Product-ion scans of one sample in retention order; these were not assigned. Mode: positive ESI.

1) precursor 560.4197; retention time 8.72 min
BEGIN PEAKS
117.0908 [999],
175.1324 [862],
173.1528 [741],
115.1115 [672],
233.1743 [592],
291.2154 [177],
118.0945 [132],
115.0765 [119],
174.1580 [105],
349.2575 [86],
101.0951 [83],
176.1371 [83],
231.1943 [73],
234.1780 [64],
159.1385 [63],
465.3393 [57],
407.3027 [57],
116.1151 [47]
END PEAKS

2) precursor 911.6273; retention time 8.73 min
BEGIN PEAKS
909.5611 [999],
911.6211 [435],
249.1434 [393],
907.6077 [314],
567.4059 [291],
491.3392 [268],
575.4432 [259],
277.2240 [254],
496.4214 [254],
269.2478 [250],
581.9046 [250],
867.5712 [250],
247.1619 [245],
423.3224 [227],
909.6558 [222],
441.2406 [208],
255.2354 [190],
345.2955 [185]
END PEAKS

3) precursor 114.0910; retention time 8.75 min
BEGIN PEAKS
114.0905 [999],
114.0345 [190],
114.2771 [92],
114.0531 [90],
113.6818 [73]
END PEAKS

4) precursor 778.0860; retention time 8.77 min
BEGIN PEAKS
693.9959 [999],
233.1743 [457],
778.0914 [455],
695.0056 [391],
227.2039 [374],
175.1329 [367],
736.0530 [362],
737.0433 [230],
117.0888 [226],
564.3721 [195],
291.2200 [188],
244.9272 [156],
776.5625 [149],
343.1671 [147],
173.1380 [144],
245.9447 [137],
277.2105 [137],
449.9529 [135]
END PEAKS

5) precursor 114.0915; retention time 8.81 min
BEGIN PEAKS
114.0893 [999],
113.0580 [85],
114.2535 [38],
114.1211 [31]
END PEAKS

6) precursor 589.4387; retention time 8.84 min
BEGIN PEAKS
117.0908 [999],
173.1537 [801],
175.1326 [781],
115.1117 [652],
233.1744 [465],
291.2170 [169],
174.1563 [112],
231.1953 [107],
101.0959 [101],
349.2597 [96],
115.0750 [91],
176.1371 [63],
234.1780 [60],
407.2983 [57],
118.0947 [56],
99.0806 [43],
465.3426 [38],
116.1148 [32]
END PEAKS

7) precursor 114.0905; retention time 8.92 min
BEGIN PEAKS
114.0917 [999],
97.0713 [139]
END PEAKS

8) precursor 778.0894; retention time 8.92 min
BEGIN PEAKS
693.9925 [999],
778.0850 [341],
736.0376 [207],
694.9975 [168],
175.1315 [115],
297.9415 [104],
561.9677 [96],
541.9785 [86],
317.9426 [83],
429.9388 [79],
776.5090 [75],
268.9330 [74],
176.1358 [63],
540.5036 [63],
295.2509 [60],
257.0544 [57],
449.9525 [56],
418.2420 [55]
END PEAKS

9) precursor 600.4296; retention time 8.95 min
BEGIN PEAKS
173.1540 [999],
115.1123 [743],
117.0906 [490],
233.1735 [357],
231.1947 [304],
101.0976 [286],
175.1341 [276],
214.1538 [194],
487.3233 [139],
289.2457 [134],
243.1733 [120],
174.1595 [117],
347.2772 [117],
311.2139 [116],
369.2542 [103],
249.2040 [100],
371.2360 [95],
272.2013 [94]
END PEAKS

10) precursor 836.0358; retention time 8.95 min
BEGIN PEAKS
836.0338 [999],
807.9955 [412],
279.2241 [346],
173.1511 [272],
115.1157 [262],
143.1069 [219],
174.1628 [219],
99.0839 [204],
319.9299 [196],
675.9564 [193],
626.4785 [190],
389.2820 [182],
243.1716 [180],
395.1521 [161],
808.9702 [156],
321.2208 [151],
301.7264 [145],
255.2259 [140]
END PEAKS

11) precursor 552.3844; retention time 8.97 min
BEGIN PEAKS
536.5148 [999],
128.0161 [987],
280.2649 [616],
142.9404 [536],
215.1822 [337],
550.4750 [302],
298.2734 [285],
101.0619 [259],
127.1109 [259],
124.0864 [239],
511.2813 [230],
117.0955 [219],
282.2844 [219],
201.1342 [213],
227.1587 [213],
265.2858 [210],
163.1131 [204],
241.2030 [204]
END PEAKS

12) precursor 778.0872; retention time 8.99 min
BEGIN PEAKS
693.9923 [999],
736.0317 [292],
778.0834 [230],
317.9394 [128],
469.9604 [104],
253.2219 [98],
737.0557 [93],
695.0010 [85],
429.9474 [70],
561.9752 [67],
775.6012 [63],
299.9674 [59],
235.1790 [58],
541.9832 [58],
297.9310 [56],
309.2822 [55],
117.0968 [55],
296.9867 [51]
END PEAKS

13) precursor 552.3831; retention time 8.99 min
BEGIN PEAKS
536.5003 [999],
128.0172 [864],
259.2453 [479],
117.0931 [378],
426.3887 [375],
252.2619 [368],
425.3754 [354],
339.3060 [344],
215.1828 [297],
161.1393 [277],
550.4422 [263],
264.2721 [260],
97.0647 [253],
145.1003 [253],
256.2490 [240],
511.3005 [236],
512.2964 [236],
183.1465 [233]
END PEAKS

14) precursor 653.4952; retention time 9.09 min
BEGIN PEAKS
653.5022 [999],
475.2997 [125],
311.1839 [78],
651.4894 [78],
476.3036 [70],
419.2352 [69],
87.0448 [68],
241.0505 [55],
363.1688 [55],
425.3219 [52],
207.1298 [50],
446.3636 [49],
235.1824 [47],
255.1588 [45],
651.5308 [45],
217.1383 [44],
124.0848 [43],
289.1732 [42]
END PEAKS

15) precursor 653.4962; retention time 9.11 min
BEGIN PEAKS
653.4999 [999],
173.1524 [188],
87.0450 [152],
124.0857 [125],
235.1797 [99],
283.1787 [81],
254.2203 [80],
363.1656 [76],
651.4550 [76],
460.2827 [71],
540.3985 [70],
289.2390 [67],
115.1075 [64],
475.2827 [64],
203.1333 [62],
651.5989 [61],
633.4451 [56],
117.0913 [55]
END PEAKS

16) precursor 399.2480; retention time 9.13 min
BEGIN PEAKS
299.1639 [999],
380.4004 [234],
283.2696 [217],
127.1058 [196],
169.1115 [186],
397.1755 [159],
229.1886 [149],
211.0481 [129],
199.0733 [88],
355.3405 [61],
381.3144 [47]
END PEAKS

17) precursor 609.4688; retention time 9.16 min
BEGIN PEAKS
609.4633 [999],
142.9413 [161],
101.0944 [136],
254.9609 [109],
565.4959 [95],
576.4897 [95],
140.0750 [92],
411.3643 [89],
231.1686 [87],
291.2164 [83],
298.2451 [83],
253.2306 [80],
117.0907 [77],
237.2152 [75],
581.4418 [72],
243.1686 [66],
409.3505 [66],
382.1508 [64]
END PEAKS

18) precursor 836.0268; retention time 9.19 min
BEGIN PEAKS
173.1538 [999],
233.1730 [719],
808.0027 [635],
251.1868 [617],
675.9735 [546],
836.0380 [528],
115.0738 [449],
115.1116 [444],
191.1687 [426],
131.0388 [404],
543.3910 [400],
313.1977 [386],
255.1547 [360],
117.0902 [346],
174.1546 [329],
389.2465 [320],
203.1267 [311],
123.0806 [302]
END PEAKS

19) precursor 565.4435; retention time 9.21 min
BEGIN PEAKS
565.4454 [999],
550.5278 [149],
282.2745 [125],
149.0893 [86],
310.3058 [86],
293.2182 [84],
117.0879 [71],
194.1206 [66],
563.3579 [66],
254.2155 [65],
549.4862 [62],
139.1080 [60],
312.3285 [58],
253.2164 [57],
519.2766 [57],
279.2332 [56],
284.2653 [55],
323.2939 [52]
END PEAKS

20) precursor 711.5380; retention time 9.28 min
BEGIN PEAKS
711.5379 [999],
233.1729 [180],
175.1355 [179],
291.2158 [174],
157.1228 [157],
125.0710 [142],
124.0884 [124],
309.2836 [121],
115.1139 [119],
244.1632 [110],
231.1898 [108],
231.2073 [106],
118.0948 [103],
178.1289 [100],
241.0555 [99],
117.0886 [97],
709.5593 [97],
435.2831 [91]
END PEAKS

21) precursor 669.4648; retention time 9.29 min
BEGIN PEAKS
669.4622 [999],
667.5122 [865],
173.1536 [154],
115.1132 [120],
666.9899 [110],
243.1741 [59],
231.1921 [56],
272.1969 [48],
291.2219 [33],
232.2007 [33],
117.0930 [31],
666.4390 [30],
273.2109 [28],
116.1139 [27],
289.2410 [27],
487.3219 [27],
181.1319 [25],
155.1105 [25]
END PEAKS

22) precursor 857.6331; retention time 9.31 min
BEGIN PEAKS
857.6343 [999],
853.7046 [56],
854.6786 [53],
117.0911 [47],
281.2444 [36],
233.1961 [25],
282.2478 [24],
273.2462 [21],
203.1283 [20],
236.1517 [18],
283.2553 [17],
99.0404 [17],
133.0855 [17],
349.2878 [17],
118.0929 [16],
454.3350 [16],
441.2017 [16],
689.4495 [14]
END PEAKS

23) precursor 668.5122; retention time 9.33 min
BEGIN PEAKS
668.5093 [999],
173.1502 [288],
177.1617 [166],
124.0892 [133],
231.2008 [123],
117.0862 [115],
115.1108 [114],
371.2361 [111],
239.0858 [105],
665.5378 [91],
498.2614 [90],
411.3751 [82],
99.0801 [77],
214.1546 [77],
157.1224 [74],
346.2366 [74],
321.2133 [73],
115.0721 [71]
END PEAKS

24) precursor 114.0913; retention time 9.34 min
BEGIN PEAKS
114.0913 [999],
113.0677 [137]
END PEAKS

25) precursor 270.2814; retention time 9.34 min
BEGIN PEAKS
270.2805 [999],
223.1776 [162],
229.2516 [162],
177.1272 [159],
98.9855 [140],
229.2307 [130],
155.1043 [82]
END PEAKS

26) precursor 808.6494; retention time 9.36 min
BEGIN PEAKS
281.2459 [999],
808.6489 [636],
282.2553 [239],
747.5875 [63],
177.1129 [58],
369.2999 [46],
89.0624 [46],
253.2104 [42],
219.2061 [38],
221.1463 [38],
127.0729 [35],
205.1935 [33],
133.1049 [32],
313.8846 [31],
229.2113 [29],
163.1520 [29],
417.2066 [27],
545.3717 [27]
END PEAKS

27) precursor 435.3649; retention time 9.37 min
BEGIN PEAKS
98.9849 [999],
303.2227 [214],
284.2541 [200],
219.1001 [160],
349.2284 [157],
341.9042 [60]
END PEAKS

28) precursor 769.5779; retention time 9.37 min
BEGIN PEAKS
769.5781 [999],
282.2494 [33],
766.6198 [32],
281.2460 [25],
233.1648 [24],
689.4916 [23],
765.6349 [22],
213.1309 [21],
157.1214 [20],
381.3582 [19],
254.2212 [19],
766.5859 [18],
288.1441 [18],
730.4366 [17],
133.0851 [16],
187.1621 [16],
571.4135 [15],
765.6005 [15]
END PEAKS

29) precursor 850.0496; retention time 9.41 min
BEGIN PEAKS
808.0023 [999],
850.0507 [490],
808.9973 [175],
281.2457 [94],
675.9780 [81],
117.0894 [72],
175.1329 [70],
563.9655 [60],
291.2171 [50],
247.9336 [50],
846.6331 [47],
233.1743 [43],
431.9512 [41],
810.0055 [41],
173.1539 [37],
655.9782 [37],
319.9316 [34],
292.2164 [30]
END PEAKS

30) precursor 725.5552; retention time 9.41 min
BEGIN PEAKS
725.5481 [999],
282.2454 [64],
663.4553 [56],
608.4084 [41],
101.0967 [39],
439.1968 [31],
173.1518 [29],
441.2120 [24],
249.2032 [23],
721.5786 [23],
80.0477 [22],
471.3987 [22],
722.6062 [19],
239.0893 [19],
645.3251 [19],
227.2036 [18],
215.1557 [18],
723.5970 [17]
END PEAKS

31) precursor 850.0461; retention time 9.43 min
BEGIN PEAKS
808.0044 [999],
850.0459 [471],
809.0062 [155],
281.2502 [110],
175.1324 [85],
675.9714 [82],
117.0908 [75],
233.1821 [62],
253.2131 [53],
173.1513 [49],
543.9709 [49],
288.0075 [46],
791.6222 [41],
655.9664 [39],
563.9750 [38],
810.0073 [32],
203.1322 [30],
133.0863 [28]
END PEAKS

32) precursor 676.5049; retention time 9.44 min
BEGIN PEAKS
173.1533 [999],
117.0905 [763],
115.1113 [732],
175.1324 [639],
233.1746 [439],
291.2172 [216],
231.1957 [168],
349.2581 [134],
174.1570 [131],
115.0743 [101],
407.2980 [91],
101.0958 [79],
176.1366 [74],
234.1776 [58],
116.1154 [53],
292.2234 [51],
118.0947 [48],
465.3438 [40]
END PEAKS

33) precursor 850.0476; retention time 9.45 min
BEGIN PEAKS
807.9980 [999],
850.0489 [592],
808.9999 [176],
281.2472 [139],
117.0910 [110],
115.1123 [74],
675.9689 [72],
563.9601 [69],
173.1559 [66],
175.1376 [60],
809.9980 [60],
233.1757 [44],
282.2512 [42],
543.9645 [39],
248.9194 [32],
291.2118 [31],
231.1972 [28],
676.9765 [26]
END PEAKS

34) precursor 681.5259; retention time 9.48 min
BEGIN PEAKS
681.5270 [999],
173.1537 [106],
233.1761 [79],
115.1109 [62],
117.0910 [56],
231.1964 [48],
679.4722 [30],
157.1221 [29],
175.1318 [29],
679.5425 [24],
118.0899 [23],
291.2192 [17],
307.2522 [15],
237.2163 [14],
313.3046 [14],
234.1764 [13],
349.2498 [12],
115.0734 [12]
END PEAKS

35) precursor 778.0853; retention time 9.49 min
BEGIN PEAKS
693.9926 [999],
778.0862 [515],
736.0446 [296],
561.9749 [144],
309.2717 [113],
246.9244 [106],
694.9957 [102],
317.9404 [100],
352.9821 [76],
469.9592 [73],
225.9829 [69],
244.9357 [66],
118.0878 [65],
463.3035 [64],
229.9142 [61],
340.9294 [61],
449.9502 [60],
409.9544 [58]
END PEAKS

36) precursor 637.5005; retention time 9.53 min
BEGIN PEAKS
637.5009 [999],
635.5208 [128],
635.5756 [28],
282.2430 [23],
255.2459 [19],
115.0803 [19],
307.2614 [17],
234.2211 [16],
606.0628 [16],
471.2211 [16],
575.4699 [15],
298.1830 [14],
429.2782 [14],
219.1714 [13],
293.1764 [13],
483.3050 [13],
279.1498 [13],
281.2462 [13]
END PEAKS

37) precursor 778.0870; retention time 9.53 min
BEGIN PEAKS
693.9873 [999],
778.0911 [773],
736.0524 [421],
253.2187 [391],
269.2459 [338],
309.2814 [330],
561.9830 [316],
694.9897 [200],
233.1745 [187],
118.0860 [146],
93.0677 [140],
247.0038 [118],
174.1574 [117],
175.1258 [108],
282.2580 [101],
307.1296 [100],
389.9254 [100],
407.2896 [100]
END PEAKS

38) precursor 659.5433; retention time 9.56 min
BEGIN PEAKS
281.2455 [999],
282.2486 [315],
657.5349 [103],
656.5152 [71],
273.2437 [59],
237.2316 [55],
196.1300 [50],
191.1789 [44],
325.2781 [42],
519.3895 [41],
307.2820 [40],
133.0926 [39],
519.3690 [39],
376.0041 [37],
183.1805 [36],
219.2038 [36],
274.2410 [34],
456.3576 [34]
END PEAKS

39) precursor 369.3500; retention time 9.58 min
BEGIN PEAKS
369.3478 [999],
147.1152 [355],
217.1927 [276],
134.1079 [190],
150.1433 [169],
95.0799 [146],
127.1140 [136],
203.1765 [134],
259.2374 [134],
111.1187 [119],
105.0671 [117],
143.0132 [117],
163.1463 [117],
229.1915 [117],
215.1826 [113],
299.2841 [113],
119.0811 [111],
285.0113 [111]
END PEAKS

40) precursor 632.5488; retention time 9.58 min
BEGIN PEAKS
281.2481 [999],
632.5428 [637],
282.2480 [138],
227.2027 [123],
255.2310 [101],
615.5130 [77],
219.2085 [62],
413.3311 [58],
193.1346 [46],
117.0922 [42],
256.2329 [39],
123.1128 [35],
273.2448 [35],
336.1827 [35],
107.0836 [33],
253.2206 [33],
113.0559 [30],
185.1451 [30]
END PEAKS

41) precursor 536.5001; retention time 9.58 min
BEGIN PEAKS
264.2699 [999],
536.4976 [688],
518.4918 [269],
282.2734 [258],
262.2465 [224],
381.8062 [218],
265.2650 [209],
479.3311 [162],
519.4883 [153],
205.0895 [149],
225.0764 [149],
419.2332 [131],
367.3318 [129],
323.1586 [127],
149.0936 [124],
185.1150 [120],
252.0694 [120],
433.1920 [118]
END PEAKS

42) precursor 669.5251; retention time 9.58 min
BEGIN PEAKS
669.5262 [999],
667.5491 [165],
667.5146 [106],
427.3011 [88],
100.0869 [65],
666.5729 [65],
175.1122 [57],
269.1093 [57],
101.0966 [54],
121.1009 [54],
233.1546 [50],
666.5402 [49],
215.1643 [48],
303.2212 [48],
159.1343 [46],
228.2070 [46],
318.3058 [46],
267.2194 [45]
END PEAKS

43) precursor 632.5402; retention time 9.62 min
BEGIN PEAKS
281.2468 [999],
632.5369 [507],
282.2555 [161],
283.2557 [71],
219.2095 [54],
571.4990 [44],
203.1114 [40],
255.2355 [39],
615.5107 [38],
267.2270 [36],
161.1165 [35],
199.1638 [35],
431.3514 [34],
177.1143 [34],
121.1009 [33],
268.2878 [33],
185.1494 [30],
317.1578 [27]
END PEAKS

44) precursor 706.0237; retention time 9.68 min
BEGIN PEAKS
173.1534 [999],
117.0912 [704],
115.1117 [599],
175.1333 [560],
233.1761 [405],
291.2168 [231],
231.1965 [175],
115.0754 [136],
349.2588 [125],
174.1581 [99],
407.3014 [91],
101.0962 [71],
118.0938 [52],
465.3449 [50],
289.2408 [49],
99.0804 [48],
234.1762 [45],
116.1155 [42]
END PEAKS

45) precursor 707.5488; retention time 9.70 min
BEGIN PEAKS
173.1543 [999],
175.1327 [724],
117.0911 [697],
115.1113 [661],
233.1736 [545],
231.1953 [280],
291.2152 [210],
707.5427 [168],
174.1563 [156],
349.2584 [121],
407.3027 [107],
115.0751 [106],
234.1800 [100],
118.0913 [67],
292.2198 [66],
101.0962 [63],
465.3419 [55],
176.1336 [52]
END PEAKS

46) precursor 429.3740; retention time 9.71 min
BEGIN PEAKS
429.3677 [999],
165.0885 [642],
163.1106 [221],
166.0950 [196],
243.1692 [188],
177.0976 [173],
149.0961 [165],
98.0983 [136],
147.0793 [124],
205.1067 [116],
412.1147 [116],
244.2140 [114],
261.1862 [111],
365.7682 [109],
409.3914 [109],
219.1325 [105],
375.2460 [105],
254.1375 [103]
END PEAKS

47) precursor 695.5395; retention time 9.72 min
BEGIN PEAKS
695.5395 [999],
693.5791 [53],
296.2635 [43],
282.0566 [33],
623.3444 [33],
175.1533 [30],
692.5379 [30],
163.1056 [28],
693.5464 [28],
692.4705 [24],
379.1921 [23],
255.2350 [21],
253.2132 [18],
677.5414 [17],
660.5906 [15],
197.0762 [15],
395.3784 [14],
582.5494 [14]
END PEAKS

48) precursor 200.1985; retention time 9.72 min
BEGIN PEAKS
200.1969 [999],
117.0114 [254],
159.0366 [195],
88.0719 [49]
END PEAKS

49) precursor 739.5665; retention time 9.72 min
BEGIN PEAKS
739.5698 [999],
737.5900 [224],
173.1535 [184],
395.3956 [107],
117.0898 [75],
115.1102 [55],
175.1296 [50],
658.4733 [40],
157.1287 [39],
115.0767 [36],
253.2153 [36],
282.2502 [35],
239.0899 [34],
341.1390 [34],
281.2600 [31],
349.2855 [31],
713.5461 [30],
737.4514 [30]
END PEAKS

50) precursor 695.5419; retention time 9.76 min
BEGIN PEAKS
695.5413 [999],
693.5483 [29],
395.4027 [25],
171.0380 [21],
693.5901 [20],
451.2798 [19],
691.5616 [18],
309.1726 [18],
133.0907 [17],
241.2162 [17],
296.2588 [17],
693.4046 [17],
257.2523 [16],
369.2882 [16],
326.3146 [15],
379.3036 [15],
693.4591 [14],
231.1592 [13]
END PEAKS

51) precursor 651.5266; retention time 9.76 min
BEGIN PEAKS
334.2779 [999],
156.0446 [987],
254.2127 [893],
339.2881 [846],
117.0931 [799],
171.1020 [799],
173.1294 [764],
261.2238 [764],
631.5267 [752],
283.2511 [740],
255.2390 [705],
227.2061 [693],
310.2235 [681],
402.3362 [681],
111.0813 [658],
649.5734 [658],
633.5089 [646],
283.1705 [634]
END PEAKS

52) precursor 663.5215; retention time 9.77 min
BEGIN PEAKS
663.5175 [999],
241.2195 [175],
255.2359 [147],
269.2439 [143],
133.0831 [82],
327.0816 [78],
660.5753 [70],
197.1241 [66],
283.2571 [61],
607.3795 [59],
201.1178 [57],
270.2510 [51],
229.1922 [49],
615.6453 [47],
147.0795 [46],
245.9309 [46],
135.1162 [45],
256.2334 [45]
END PEAKS

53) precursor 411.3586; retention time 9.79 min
BEGIN PEAKS
411.3592 [999],
95.0895 [192],
228.1344 [148],
205.2036 [132],
271.2086 [125],
226.8643 [116],
145.0991 [112],
393.3234 [78],
311.2731 [73],
272.2013 [55],
354.1497 [52]
END PEAKS

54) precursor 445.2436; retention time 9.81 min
BEGIN PEAKS
445.2389 [999],
443.3305 [353],
341.1952 [203],
147.0503 [155],
181.1272 [130],
191.1078 [127],
259.0817 [87],
326.9503 [51]
END PEAKS

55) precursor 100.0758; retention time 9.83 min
BEGIN PEAKS
100.0749 [999],
88.3928 [53]
END PEAKS

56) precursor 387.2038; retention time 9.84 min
BEGIN PEAKS
387.2008 [999],
385.2551 [285],
98.9833 [247],
181.0824 [147],
269.0306 [135],
341.1937 [135],
362.1309 [123],
300.1525 [106],
385.0557 [68],
284.2270 [62]
END PEAKS

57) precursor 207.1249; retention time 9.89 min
BEGIN PEAKS
207.1235 [999],
207.3019 [35]
END PEAKS

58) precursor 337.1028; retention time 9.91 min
BEGIN PEAKS
337.1010 [999],
335.2153 [114],
200.8525 [106],
279.1570 [75],
198.1853 [72],
321.3189 [62],
212.0397 [61],
310.8902 [45]
END PEAKS

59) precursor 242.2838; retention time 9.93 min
BEGIN PEAKS
242.2875 [999],
203.0028 [456],
187.0018 [298],
106.9488 [235],
191.0279 [210],
220.0394 [200],
188.0072 [196],
174.9452 [186],
201.0176 [182],
179.0109 [175],
177.0080 [168],
192.0232 [168],
90.9786 [161],
220.0118 [161],
219.0321 [119]
END PEAKS

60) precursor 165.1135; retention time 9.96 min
BEGIN PEAKS
165.1159 [999],
144.0032 [197],
153.9666 [192]
END PEAKS

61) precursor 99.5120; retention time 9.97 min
BEGIN PEAKS
99.5102 [999],
98.0069 [227]
END PEAKS

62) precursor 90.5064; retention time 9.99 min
BEGIN PEAKS
87.0018 [999],
88.0055 [522],
77.9992 [496]
END PEAKS

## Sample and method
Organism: Homo sapiens
Instrument: maXis
Preparation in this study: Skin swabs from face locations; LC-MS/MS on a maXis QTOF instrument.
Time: day 14, 0 hours after use
Treatment: Colgate facial cleanser
Material: facial skin swab
Title: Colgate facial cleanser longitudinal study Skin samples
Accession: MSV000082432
